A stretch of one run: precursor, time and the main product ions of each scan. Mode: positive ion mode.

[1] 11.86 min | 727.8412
productMz = np.array([216.134, 226.948, 237.905, 253.118, 318.873, 339.000, 362.920, 456.375, 456.834, 592.816, 685.438, 686.443, 686.508, 687.433, 698.484, 725.125, 725.495, 725.956])
rel_int = np.array([11, 25, 11, 12, 11, 11, 22, 10, 11, 16, 100, 52, 16, 15, 12, 13, 12, 11])

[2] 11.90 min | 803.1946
productMz = np.array([133.986, 158.963, 159.966, 226.949, 227.951, 257.070, 294.930, 298.343, 298.976, 362.925, 389.239, 430.916, 479.257, 498.898, 628.295, 634.880, 739.737, 801.685])
rel_int = np.array([10, 24, 9, 100, 12, 10, 13, 12, 10, 24, 10, 13, 16, 24, 10, 13, 9, 9])

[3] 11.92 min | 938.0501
productMz = np.array([176.103, 226.948, 362.926, 363.923, 382.415, 430.912, 537.220, 538.230, 613.241, 614.248, 634.865, 659.284, 660.296, 662.468, 702.862, 735.323, 768.042, 936.511])
rel_int = np.array([10, 100, 29, 11, 9, 19, 17, 18, 17, 10, 11, 20, 10, 14, 17, 13, 10, 11])

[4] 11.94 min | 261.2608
productMz = np.array([75.014, 87.071, 146.095, 177.092, 178.979, 188.980, 190.985, 224.134, 241.908, 259.024, 259.081, 259.116, 259.154, 259.228])
rel_int = np.array([38, 46, 35, 39, 34, 32, 41, 42, 42, 100, 52, 51, 35, 44])

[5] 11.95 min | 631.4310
productMz = np.array([90.973, 122.031, 158.961, 215.088, 217.745, 226.950, 249.310, 264.078, 294.939, 327.914, 362.923, 363.923, 389.200, 428.928, 430.912, 510.545, 628.440, 629.358])
rel_int = np.array([8, 9, 75, 8, 8, 100, 9, 10, 28, 8, 57, 9, 8, 9, 68, 10, 8, 8])

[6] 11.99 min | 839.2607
productMz = np.array([158.967, 204.117, 226.951, 294.934, 362.926, 362.989, 430.912, 434.893, 498.901, 566.895, 634.878, 699.910, 702.866, 769.451, 770.853, 771.862, 836.484, 837.561])
rel_int = np.array([16, 9, 100, 13, 76, 10, 52, 9, 16, 31, 17, 10, 69, 10, 20, 9, 10, 13])

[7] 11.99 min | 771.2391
productMz = np.array([158.963, 226.950, 228.954, 290.140, 294.936, 362.924, 430.912, 431.917, 498.901, 525.347, 566.885, 634.875, 701.379, 702.865, 736.589, 769.391, 769.458, 769.654])
rel_int = np.array([16, 100, 6, 6, 10, 22, 18, 6, 23, 6, 11, 26, 5, 21, 5, 7, 6, 6])

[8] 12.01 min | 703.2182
productMz = np.array([158.963, 200.948, 226.950, 294.937, 362.923, 368.903, 420.878, 430.913, 431.918, 432.919, 498.901, 566.889, 634.878, 669.457, 699.485, 699.999, 701.393, 701.454])
rel_int = np.array([29, 5, 46, 10, 44, 5, 5, 100, 10, 9, 32, 14, 6, 7, 10, 7, 5, 7])

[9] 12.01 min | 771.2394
productMz = np.array([158.963, 226.950, 362.927, 363.929, 374.215, 430.913, 498.901, 523.466, 526.846, 563.525, 566.889, 567.898, 598.884, 634.873, 702.868, 728.987, 768.598, 769.459])
rel_int = np.array([34, 100, 33, 13, 10, 43, 46, 10, 8, 9, 38, 9, 8, 19, 13, 9, 10, 15])

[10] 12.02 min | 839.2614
productMz = np.array([158.962, 226.949, 228.970, 294.935, 362.924, 430.911, 433.350, 474.359, 498.896, 566.897, 634.874, 702.801, 702.863, 703.878, 769.455, 798.339, 837.459, 837.563])
rel_int = np.array([18, 100, 9, 15, 20, 29, 8, 7, 9, 25, 12, 8, 33, 8, 8, 7, 12, 14])

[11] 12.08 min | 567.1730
productMz = np.array([134.936, 158.961, 226.950, 254.287, 294.934, 362.925, 363.927, 430.912, 431.912, 498.888, 498.982, 530.526, 532.341, 534.842, 546.566, 547.385, 565.378, 565.622])
rel_int = np.array([5, 35, 100, 7, 34, 85, 15, 96, 11, 9, 7, 6, 5, 7, 6, 5, 8, 10])

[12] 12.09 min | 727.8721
productMz = np.array([200.956, 216.927, 226.949, 252.874, 273.177, 320.858, 382.334, 388.844, 389.868, 417.310, 474.342, 586.275, 660.793, 663.452, 685.436, 686.438, 687.448, 725.520])
rel_int = np.array([14, 14, 46, 14, 15, 42, 19, 16, 16, 16, 16, 15, 17, 20, 100, 38, 27, 22])

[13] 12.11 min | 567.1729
productMz = np.array([127.166, 158.961, 226.950, 282.314, 294.936, 362.926, 362.973, 363.926, 364.853, 364.936, 430.915, 431.919, 498.906, 501.395, 532.863, 537.556, 563.858, 565.612])
rel_int = np.array([4, 22, 89, 6, 29, 100, 4, 8, 4, 7, 79, 8, 5, 4, 4, 4, 6, 4])

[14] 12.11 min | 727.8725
productMz = np.array([173.156, 226.949, 265.958, 362.917, 387.135, 420.883, 488.870, 573.851, 662.583, 663.459, 683.795, 684.435, 685.431, 685.536, 686.435, 687.435, 695.914, 725.190])
rel_int = np.array([21, 35, 16, 16, 18, 18, 35, 19, 16, 17, 17, 17, 89, 35, 100, 25, 21, 22])

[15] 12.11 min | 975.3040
productMz = np.array([158.963, 226.951, 228.966, 294.936, 336.927, 362.926, 430.914, 557.280, 566.878, 634.866, 702.859, 769.462, 770.852, 771.853, 776.809, 812.809, 838.841, 906.603])
rel_int = np.array([20, 100, 14, 27, 12, 43, 35, 10, 14, 14, 23, 15, 23, 10, 12, 10, 33, 10])

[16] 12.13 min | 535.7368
productMz = np.array([214.132, 215.035, 226.947, 227.955, 254.274, 265.962, 301.227, 362.930, 362.969, 393.384, 396.984, 451.779, 494.999, 532.356, 532.855, 533.309, 533.345, 533.499])
rel_int = np.array([32, 29, 100, 31, 25, 25, 28, 53, 27, 34, 34, 30, 27, 31, 34, 28, 80, 35])

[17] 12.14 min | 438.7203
productMz = np.array([186.891, 226.944, 227.948, 237.785, 270.314, 285.296, 293.981, 305.880, 315.114, 320.884, 346.226, 371.161, 373.169, 396.413, 427.887, 436.229, 437.209])
rel_int = np.array([82, 80, 73, 69, 69, 76, 76, 67, 76, 76, 65, 100, 76, 75, 65, 67, 47])

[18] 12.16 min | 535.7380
productMz = np.array([158.963, 174.979, 226.947, 254.277, 265.971, 362.922, 421.901, 453.769, 483.532, 490.818, 494.522, 500.768, 503.827, 520.506, 532.349, 533.322, 533.441, 533.823])
rel_int = np.array([28, 29, 100, 30, 56, 43, 28, 28, 30, 31, 28, 31, 35, 32, 48, 77, 28, 33])

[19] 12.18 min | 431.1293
productMz = np.array([103.040, 112.999, 136.871, 158.095, 158.964, 182.035, 226.950, 227.951, 244.953, 294.935, 311.290, 316.256, 323.179, 361.182, 362.921, 428.299, 429.240, 429.319])
rel_int = np.array([4, 3, 4, 3, 12, 3, 100, 3, 4, 10, 5, 4, 4, 4, 5, 2, 3, 12])

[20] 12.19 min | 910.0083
productMz = np.array([158.962, 226.949, 362.926, 430.912, 537.229, 538.229, 555.232, 556.237, 566.882, 581.216, 582.218, 587.261, 588.261, 613.235, 631.250, 632.254, 634.872, 770.855])
rel_int = np.array([26, 67, 32, 18, 62, 28, 60, 33, 25, 42, 28, 32, 19, 23, 100, 40, 33, 30])

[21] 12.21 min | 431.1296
productMz = np.array([90.976, 158.963, 226.951, 227.954, 228.957, 294.936, 320.854, 362.928, 397.469, 397.722, 428.271, 429.249, 429.283, 429.312])
rel_int = np.array([5, 30, 100, 3, 11, 7, 4, 4, 4, 4, 4, 4, 5, 8])

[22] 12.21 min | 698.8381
productMz = np.array([135.075, 158.964, 214.156, 217.080, 226.949, 265.138, 362.918, 430.914, 452.872, 458.794, 494.566, 498.905, 566.890, 634.889, 650.459, 695.458, 695.621, 696.523])
rel_int = np.array([9, 24, 9, 9, 100, 9, 26, 70, 11, 9, 9, 15, 31, 13, 10, 15, 15, 11])

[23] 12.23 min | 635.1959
productMz = np.array([140.954, 158.961, 226.950, 294.932, 338.103, 362.925, 363.929, 367.944, 379.179, 399.012, 430.911, 431.908, 483.531, 498.897, 511.554, 566.887, 631.445, 633.425])
rel_int = np.array([10, 51, 93, 12, 10, 66, 10, 10, 9, 9, 100, 18, 14, 20, 11, 11, 9, 16])

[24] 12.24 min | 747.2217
productMz = np.array([115.113, 158.966, 226.950, 242.927, 243.943, 362.928, 446.895, 453.209, 477.950, 494.565, 496.571, 608.878, 705.503, 709.383, 710.391, 711.386, 744.655, 744.829])
rel_int = np.array([21, 30, 53, 23, 24, 34, 25, 21, 23, 33, 26, 21, 39, 100, 35, 34, 29, 29])

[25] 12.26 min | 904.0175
productMz = np.array([158.962, 226.950, 362.923, 430.915, 537.226, 538.250, 555.237, 565.240, 566.252, 581.222, 587.258, 607.254, 613.246, 625.263, 626.270, 631.251, 634.873, 770.843])
rel_int = np.array([17, 100, 16, 26, 64, 48, 35, 24, 20, 52, 36, 18, 24, 51, 15, 56, 31, 27])

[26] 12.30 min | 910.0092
productMz = np.array([226.950, 430.908, 511.246, 537.224, 538.227, 555.235, 556.235, 581.211, 582.215, 587.260, 588.263, 613.241, 614.245, 631.249, 632.253, 633.255, 634.877, 770.849])
rel_int = np.array([15, 10, 11, 82, 31, 60, 25, 45, 12, 43, 24, 49, 18, 100, 46, 11, 8, 10])

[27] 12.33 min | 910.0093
productMz = np.array([226.948, 511.247, 537.225, 538.225, 539.225, 555.235, 556.237, 571.235, 581.213, 582.218, 587.260, 588.267, 613.243, 614.242, 631.252, 632.253, 633.260, 634.870])
rel_int = np.array([15, 11, 70, 24, 7, 59, 17, 9, 38, 21, 32, 16, 29, 14, 100, 46, 16, 11])

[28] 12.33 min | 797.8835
productMz = np.array([226.953, 252.971, 288.991, 289.993, 348.346, 352.892, 362.927, 430.913, 460.951, 498.899, 524.414, 540.039, 541.239, 551.362, 552.273, 728.460, 728.801, 777.883])
rel_int = np.array([100, 37, 59, 37, 34, 35, 35, 48, 43, 45, 36, 39, 69, 34, 43, 46, 34, 35])

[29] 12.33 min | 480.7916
productMz = np.array([169.152, 237.116, 255.322, 275.120, 312.207, 332.706, 369.201, 370.789, 371.172, 413.254, 441.290, 443.347, 464.542, 465.550, 478.288])
rel_int = np.array([78, 100, 81, 66, 83, 64, 79, 67, 76, 41, 76, 76, 67, 66, 53])

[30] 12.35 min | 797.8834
productMz = np.array([158.964, 226.951, 270.989, 289.005, 320.859, 335.255, 430.910, 492.302, 498.888, 541.232, 566.912, 713.533, 716.801, 794.565, 795.452, 795.494, 795.555, 795.662])
rel_int = np.array([30, 100, 31, 53, 28, 27, 39, 28, 31, 58, 28, 34, 30, 32, 32, 49, 32, 28])

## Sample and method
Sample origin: Cyanobacteria
Acquired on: maXis
Preparation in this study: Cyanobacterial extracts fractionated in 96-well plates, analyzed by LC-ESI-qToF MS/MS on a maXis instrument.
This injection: method: LC-ESI-qToF MS/MS, maXis
Dataset: Cyanobacteria
